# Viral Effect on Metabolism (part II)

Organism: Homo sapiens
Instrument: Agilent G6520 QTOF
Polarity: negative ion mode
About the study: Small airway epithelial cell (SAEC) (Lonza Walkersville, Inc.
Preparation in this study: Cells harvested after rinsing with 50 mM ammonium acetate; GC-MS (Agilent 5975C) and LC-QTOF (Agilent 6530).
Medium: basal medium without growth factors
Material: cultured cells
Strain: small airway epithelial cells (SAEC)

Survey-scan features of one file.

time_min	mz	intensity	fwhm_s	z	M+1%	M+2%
29.78	473.282	1.1e3	14	-	-	-
29.78	293.176	1.0e3	53	-	-	-
29.80	207.199	1.2e3	55	-	-	-
29.80	307.008	1.1e3	18	-	-	-
29.80	195.034	1.1e3	16	-	-	-
29.81	341.027	1.2e3	74	-	-	-
29.81	291.104	1.1e3	18	-	-	-
29.81	364.888	8.0e2	46	-	-	-
29.83	211.064	1.0e3	5	-	-	-
29.83	269.245	8.8e2	20	-	-	-
29.85	196.994	1.0e3	4	-	-	-
29.88	271.021	1.3e3	10	-	-	-
29.90	211.066	1.0e3	9	-	-	-
29.90	354.854	8.0e2	15	-	-	-
29.91	194.057	9.4e2	16	-	-	-
29.93	275.220	1.0e3	36	-	-	-
29.93	293.889	8.1e2	72	-	-	-
29.93	194.981	8.0e2	10	-	-	-
29.95	234.925	1.1e3	36	-	-	-
29.95	183.007	1.1e3	64	-	-	-
29.96	261.125	1.1e3	76	-	-	-
29.96	435.275	8.4e2	12	-	-	-
29.98	608.375	8.0e2	20	-	-	-
30.00	334.140	9.1e2	8	-	-	-
30.01	248.048	1.1e3	27	-	-	-
30.01	234.050	1.1e3	55	-	-	-
30.03	352.038	9.8e2	32	-	-	-
30.05	119.136	9.7e2	30	-	-	-
30.05	706.993	8.7e2	41	-	-	-
30.05	196.994	8.6e2	9	-	-	-
30.05	268.152	8.1e2	20	-	-	-
30.06	210.931	1.5e3	9	-	-	-
30.06	311.168	1.4e3	37	1	26	-
30.06	365.111	9.3e2	37	-	-	-
30.08	130.993	1.9e3	143	-	-	-
30.08	274.054	1.8e3	54	-	-	-
30.08	220.068	1.1e3	16	-	-	-
30.10	297.152	1.3e3	45	-	-	-
30.11	211.064	1.2e3	10	-	-	-
30.11	351.092	1.1e3	27	-	-	-
